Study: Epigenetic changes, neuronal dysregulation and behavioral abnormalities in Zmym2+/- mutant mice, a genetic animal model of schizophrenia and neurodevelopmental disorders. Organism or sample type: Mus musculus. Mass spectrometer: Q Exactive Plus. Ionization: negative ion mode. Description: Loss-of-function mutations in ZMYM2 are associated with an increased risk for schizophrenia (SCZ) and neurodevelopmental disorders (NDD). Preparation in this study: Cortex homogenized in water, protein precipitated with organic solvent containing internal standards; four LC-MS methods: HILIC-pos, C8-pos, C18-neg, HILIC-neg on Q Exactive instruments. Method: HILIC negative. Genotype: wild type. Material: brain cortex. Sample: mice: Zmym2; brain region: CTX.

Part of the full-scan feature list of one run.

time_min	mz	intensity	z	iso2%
11.79	76.970	1.3e6	-	-
11.83	76.970	1.2e6	-	-
11.83	73.030	2.2e5	-	-
11.84	89.024	1.2e6	-	-
11.84	130.087	1.5e5	-	-
11.85	96.970	1.6e5	-	-
11.86	172.950	1.8e5	-	-
11.87	76.970	1.4e6	-	-
11.89	76.970	1.4e6	-	-
11.89	122.976	3.4e5	-	-
11.90	96.960	3.4e5	-	-
11.90	73.029	1.9e5	-	-
11.92	172.951	1.8e5	-	-
11.93	122.976	3.5e5	-	-
11.93	73.029	2.0e5	-	-
11.93	96.970	1.6e5	-	-
11.94	89.024	1.2e6	-	-
11.95	76.970	1.4e6	-	-
11.95	78.959	2.0e5	-	-
11.97	194.906	7.4e5	-	-
11.97	116.929	5.2e5	-	-
11.97	272.883	1.7e5	-	-
11.97	195.906	1.3e5	-	-
11.98	73.030	1.8e5	-	-
11.99	122.976	3.6e5	-	-
12.00	172.951	1.8e5	-	-
12.00	88.988	4.1e5	-	-
12.00	140.986	2.8e5	-	-
12.00	78.959	2.1e5	-	-
12.00	96.970	1.8e5	-	-
12.01	397.865	1.6e5	-	-
12.02	136.937	2.9e5	-	-
12.02	130.087	1.7e5	-	-
12.02	395.870	1.4e5	-	-
12.02	122.976	4.0e5	-	-
12.03	73.029	2.1e5	-	-
12.04	172.966	1.9e5	-	-
12.05	116.035	1.2e5	-	-
12.07	73.029	1.9e5	-	-
12.07	89.024	1.3e6	-	-
12.07	122.976	3.1e5	-	-
12.07	136.937	2.6e5	-	-
12.08	154.954	1.2e5	-	-
12.08	76.970	1.3e6	-	-
12.09	96.960	3.7e5	-	-
12.10	89.024	1.1e6	-	-
12.10	172.950	1.9e5	-	-
12.10	76.970	1.3e6	-	-
12.10	96.970	1.6e5	-	-
12.11	172.966	1.9e5	-	-
12.12	432.833	1.4e5	-	-
12.12	172.951	2.0e5	-	-
12.13	89.024	1.3e6	-	-
12.13	130.087	1.6e5	-	-
12.14	94.981	1.3e6	-	-
12.14	122.976	3.2e5	-	-
12.17	96.970	1.8e5	-	-
12.17	73.029	2.0e5	-	-
12.17	172.951	2.0e5	-	-
12.17	338.896	1.7e5	-	-
12.19	172.966	2.0e5	-	-
12.20	94.981	1.4e6	-	-
12.20	96.970	1.7e5	-	-
12.20	73.029	1.5e5	-	-
12.21	122.976	3.5e5	-	-
12.21	78.959	2.0e5	-	-
12.22	73.029	2.0e5	-	-
12.22	136.937	2.6e5	-	-
12.22	172.951	1.9e5	-	-
12.25	73.029	1.9e5	-	-
12.25	130.087	1.5e5	-	-
12.25	94.981	1.4e6	-	-
12.25	172.964	2.7e5	-	-
12.26	76.970	1.3e6	-	-
12.27	89.024	1.3e6	-	-
12.28	94.981	1.4e6	-	-
12.28	76.970	1.2e6	-	-
12.29	172.951	1.8e5	-	-
12.29	73.029	1.8e5	-	-
12.32	122.976	3.0e5	-	-
12.32	78.959	1.8e5	-	-
12.32	73.029	1.7e5	-	-
12.32	130.087	1.5e5	-	-
12.35	73.029	1.8e5	-	-
12.36	94.981	1.4e6	-	-
12.37	89.024	1.1e6	-	-
12.37	122.976	3.2e5	-	-
12.38	96.970	1.7e5	-	-
12.38	73.029	2.1e5	-	-
12.38	172.950	1.9e5	-	-
12.39	94.981	1.3e6	-	-
12.39	76.970	1.2e6	-	-
12.40	96.960	3.5e5	-	-
12.40	73.029	1.8e5	-	-
12.40	172.965	1.7e5	-	-
12.41	76.970	1.2e6	-	-
12.42	76.970	1.1e6	-	-
12.42	89.024	1.3e6	-	-
12.43	122.976	3.3e5	-	-
12.44	89.024	1.2e6	-	-
12.46	94.981	1.5e6	-	-
12.46	73.029	2.2e5	-	-
12.46	172.950	1.9e5	-	-
12.47	154.941	1.4e5	-	-
12.47	89.024	1.2e6	-	-
12.49	140.986	2.8e5	-	-
12.49	89.024	1.1e6	-	-
12.50	73.029	1.9e5	-	-
12.50	172.950	1.8e5	-	-
12.50	96.970	1.6e5	-	-
12.51	156.944	1.3e6	-	-
12.51	122.976	3.6e5	-	-
12.51	136.937	2.6e5	-	-
12.52	76.970	1.3e6	-	-
12.53	122.976	3.3e5	-	-
12.53	89.024	1.2e6	-	-
12.53	172.951	1.7e5	-	-
12.55	172.950	1.8e5	-	-
12.56	73.029	1.7e5	-	-
12.56	76.970	1.3e6	-	-
12.59	73.029	1.9e5	-	-
12.60	76.970	1.4e6	-	-
12.60	94.981	1.4e6	-	-
12.60	154.941	1.4e5	-	-
12.61	78.959	2.1e5	-	-
12.61	96.970	1.5e5	-	-
12.61	154.941	1.5e5	-	-
12.62	73.029	1.7e5	-	-
12.63	89.024	1.3e6	-	-
12.65	76.970	1.3e6	-	-
12.65	172.951	1.9e5	-	-
12.67	172.964	1.8e5	-	-
12.67	76.970	1.3e6	-	-
12.68	96.970	1.6e5	-	-
12.68	73.029	2.1e5	-	-
12.69	172.951	1.9e5	-	-
12.70	96.960	3.6e5	-	-
12.70	89.024	1.1e6	-	-
12.71	94.981	1.4e6	-	-
12.71	76.970	1.3e6	-	-
12.71	96.970	1.5e5	-	-
12.72	89.024	1.2e6	-	-
12.73	136.937	2.8e5	-	-
12.73	96.960	3.2e5	-	-
12.74	88.988	3.9e5	-	-
12.74	122.976	3.2e5	-	-
12.74	96.970	1.7e5	-	-
12.75	73.029	2.0e5	-	-
12.75	172.966	2.0e5	-	-
12.75	156.944	1.4e6	-	-
12.76	76.970	1.4e6	-	-
12.78	89.024	1.1e6	-	-
12.79	76.970	1.4e6	-	-
12.80	96.960	3.1e5	-	-
12.80	172.951	1.7e5	-	-
12.80	89.024	1.1e6	-	-
12.80	122.976	3.1e5	-	-
12.80	73.029	1.8e5	-	-
12.82	89.024	1.1e6	-	-
12.83	76.970	1.2e6	-	-
12.83	96.960	2.7e5	-	-
12.84	96.970	1.4e5	-	-
12.85	89.024	1.0e6	-	-
12.86	172.951	1.9e5	-	-
12.87	89.024	1.0e6	-	-
12.87	73.029	1.8e5	-	-
12.87	130.087	1.7e5	-	-
12.87	94.981	1.3e6	-	-
12.88	154.942	1.8e5	-	-
12.88	122.976	3.5e5	-	-
12.88	172.951	1.8e5	-	-
12.88	154.941	1.4e5	-	-
12.88	89.024	1.3e6	-	-
12.89	96.960	3.6e5	-	-
12.89	78.959	1.9e5	-	-
12.89	122.976	3.2e5	-	-
12.89	154.954	1.3e5	-	-
12.91	89.024	1.2e6	-	-
12.91	76.970	1.4e6	-	-
12.92	96.970	1.7e5	-	-
12.94	76.970	1.3e6	-	-
12.95	172.950	2.0e5	-	-
12.95	172.952	1.8e5	-	-
12.96	73.029	1.7e5	1	-
12.96	136.937	2.3e5	-	-
12.99	89.024	1.2e6	-	-
13.00	73.029	1.8e5	-	-
13.01	122.976	3.3e5	-	-
13.02	140.986	3.0e5	-	-
13.02	76.970	1.3e6	-	-
13.02	172.967	1.6e5	-	-
13.05	76.970	1.3e6	-	-
13.06	172.966	2.1e5	-	-
13.06	172.952	1.7e5	-	-
13.06	96.970	1.6e5	-	-
13.06	96.960	2.9e5	-	-
13.07	94.981	1.4e6	-	-
13.07	76.970	1.4e6	-	-
13.07	136.937	2.7e5	-	-
13.08	89.024	1.3e6	-	-
13.09	130.087	1.4e5	-	-
13.09	122.976	2.8e5	-	-
13.09	78.959	1.4e5	-	-
13.10	96.960	3.3e5	-	-
13.10	96.970	1.6e5	-	-
13.11	76.970	1.2e6	-	-
13.11	122.976	2.8e5	-	-
13.11	172.950	1.9e5	-	-
13.12	73.029	1.7e5	-	-
13.12	172.951	1.6e5	-	-
13.12	130.087	1.5e5	-	-
13.12	89.024	1.2e6	-	-
13.13	94.981	1.4e6	-	-
13.13	78.959	1.4e5	-	-
13.14	76.970	1.2e6	-	-
13.16	122.976	3.7e5	-	-
13.16	172.950	2.1e5	-	-
13.16	73.029	1.7e5	-	-
13.16	78.959	1.6e5	-	-
13.16	89.024	1.2e6	-	-
13.17	76.970	1.3e6	-	-
13.17	94.981	1.5e6	-	-
13.18	156.944	1.3e6	-	-
13.18	136.937	3.0e5	-	-
13.19	122.976	3.4e5	-	-
13.20	73.029	2.0e5	-	-
13.21	88.988	3.8e5	-	-
13.22	96.960	3.9e5	-	-
13.22	372.866	4.2e5	-	-
13.22	172.951	2.2e5	-	-
13.22	73.029	1.8e5	-	-
13.22	130.087	1.4e5	-	-
13.23	96.970	1.7e5	-	-
13.23	94.981	1.5e6	-	-
13.23	154.954	1.3e5	-	-
13.24	73.029	1.9e5	-	-
13.25	172.966	2.1e5	-	-
13.26	76.970	1.3e6	-	-
13.26	89.024	1.2e6	-	-
13.27	508.813	3.9e5	-	-
13.27	122.976	3.6e5	-	-
13.27	136.937	2.5e5	-	-
13.27	414.822	2.2e5	1	-
13.27	551.769	1.4e5	-	-
13.28	94.981	1.4e6	-	-
13.28	89.024	1.1e6	-	-
13.30	130.087	1.4e5	-	-
13.31	172.952	1.6e5	-	-
13.32	431.836	2.1e5	-	-
13.32	116.035	1.2e5	-	-
13.33	76.970	1.2e6	-	-
13.33	89.024	1.1e6	-	-
13.34	172.966	2.0e5	-	-
13.34	172.950	2.0e5	-	-
13.34	312.899	1.8e5	-	-
13.34	96.970	1.6e5	-	-
13.34	94.981	1.5e6	-	-
13.34	310.902	1.2e6	-	-
13.34	294.889	1.1e6	-	-
13.34	88.988	3.8e5	-	-
13.34	96.960	3.7e5	-	-
13.34	311.902	2.7e5	-	-
13.34	78.959	2.1e5	-	-
13.34	73.029	1.8e5	-	-
13.34	172.737	1.3e5	-	-
13.35	122.976	3.6e5	-	-
13.35	295.888	1.9e5	-	-
13.37	76.970	1.4e6	-	-
13.37	89.024	1.1e6	-	-
13.39	122.976	3.8e5	-	-
13.39	73.029	2.0e5	-	-
13.40	76.970	1.1e6	-	-
13.40	172.951	1.5e5	-	-
13.43	76.970	1.5e6	-	-
13.43	96.970	1.5e5	-	-
13.44	172.737	1.2e5	-	-
13.45	73.029	1.8e5	-	-
13.46	89.024	1.2e6	-	-
13.47	122.976	3.4e5	-	-
13.47	172.950	1.9e5	-	-
13.48	136.937	4.3e5	-	-
13.48	490.803	3.9e5	1	22
13.48	353.858	3.7e5	-	-
13.49	89.024	1.2e6	-	-
13.49	73.029	1.9e5	-	-
13.49	130.087	1.4e5	-	-
13.50	172.964	1.8e5	-	-
13.50	96.970	1.5e5	-	-
13.50	274.881	2.8e5	-	-
13.50	172.951	2.0e5	-	-
13.51	89.024	1.2e6	-	-
13.51	78.959	1.5e5	-	-
13.53	122.976	3.8e5	-	-
13.53	136.937	2.9e5	-	-
13.53	235.921	1.5e5	-	-
13.53	78.959	1.8e5	-	-
13.53	154.941	1.7e5	-	-
13.53	294.896	1.5e5	-	-
13.53	509.813	1.5e5	-	-
13.54	73.029	1.9e5	-	-
13.54	96.970	1.5e5	-	-
13.54	154.941	1.5e5	-	-
13.54	352.859	1.3e6	-	-
13.54	234.922	1.3e6	-	-
13.54	430.836	6.5e5	-	-
13.54	96.960	3.4e5	-	-
13.54	628.749	1.6e5	-	-
13.54	89.024	1.2e6	-	-
13.54	412.826	9.4e5	1	-
13.54	550.769	3.3e5	-	-
13.54	354.855	2.7e5	1	-
13.55	122.976	3.6e5	-	-
13.56	136.937	3.4e5	-	-
13.57	73.029	1.9e5	-	-
13.57	130.087	1.3e5	1	-
13.58	89.024	1.1e6	-	-
13.59	89.024	1.2e6	-	-
13.59	78.959	1.7e5	-	-
13.62	94.981	1.5e6	-	-
13.62	96.960	3.0e5	-	-
13.62	76.970	1.3e6	-	-
13.63	88.988	3.8e5	-	-
13.63	122.976	3.6e5	-	-
13.64	172.950	2.0e5	-	-
13.64	73.029	1.9e5	-	-
13.64	156.944	1.4e6	-	-
13.65	76.970	1.2e6	-	-
13.65	371.869	5.7e5	-	-
13.66	172.966	2.0e5	-	-
13.67	89.024	1.1e6	-	-
13.67	96.960	3.3e5	-	-
13.70	73.030	1.8e5	-	-
13.70	89.024	1.1e6	-	-
13.72	89.024	1.1e6	-	-
13.74	96.960	3.3e5	-	-
13.74	172.951	2.0e5	-	-
13.74	96.970	1.5e5	-	-
13.74	391.909	1.2e5	-	-
13.74	89.024	1.2e6	-	-
13.75	76.970	1.3e6	-	-
13.77	73.029	2.0e5	-	-
13.78	89.024	1.3e6	-	-
13.78	154.954	1.3e5	-	-
13.80	89.024	1.0e6	-	-
13.80	122.976	5.6e5	-	-
13.81	172.991	5.2e5	1	-
13.81	96.960	2.7e5	-	-
13.81	140.986	2.8e5	-	-
13.81	172.964	2.3e5	-	-
13.82	73.030	2.2e5	-	-
13.83	89.024	1.1e6	-	-
13.83	172.951	2.4e5	-	-
13.84	136.937	3.8e5	-	-
13.84	292.946	2.1e5	-	-
13.84	73.030	2.4e5	-	-
13.84	96.970	1.7e5	-	-
13.89	122.976	8.5e5	-	-
13.89	174.962	4.6e5	-	-
13.89	163.986	5.1e5	-	-
13.89	140.986	3.1e5	-	-
13.89	172.964	2.8e5	-	-
13.89	313.931	2.3e5	-	-
13.91	156.952	3.2e5	-	-
13.91	89.024	1.0e6	-	-
13.91	73.029	2.4e5	-	-
13.93	122.976	9.1e5	-	-
13.93	136.937	3.5e5	-	-
13.93	241.980	3.4e5	2	-
13.93	96.960	2.5e5	-	-
13.93	177.040	1.7e5	-	-
13.95	136.937	3.6e5	-	-
13.95	234.929	2.2e5	-	-
13.95	330.998	1.7e5	-	-
13.95	172.737	1.6e5	-	-
13.95	175.955	1.3e5	-	-
13.95	122.976	1.1e6	-	-
13.95	99.009	1.3e5	-	-
13.96	118.041	1.5e5	-	-
13.98	89.024	1.1e6	-	-
13.98	96.960	2.4e5	-	-
13.99	172.951	2.3e5	-	-
14.00	73.029	2.6e5	-	-
14.02	154.956	1.2e5	-	-
14.04	89.024	1.1e6	-	-
14.05	96.960	2.6e5	-	-
14.05	122.976	1.1e6	-	-
14.06	89.024	9.4e5	-	-
14.07	77.970	1.4e5	-	-
14.08	172.951	2.1e5	-	-
14.11	180.981	1.1e6	-	-
14.11	122.976	1.3e6	-	-
14.11	73.029	2.7e5	-	-
14.12	89.024	9.3e5	-	-
14.13	122.976	1.2e6	-	-
14.13	172.951	2.3e5	-	-
14.13	154.941	1.9e5	-	-
14.13	73.030	2.7e5	-	-
14.14	118.041	2.6e5	1	-
14.15	79.957	1.4e5	-	-
14.17	122.976	1.3e6	-	-
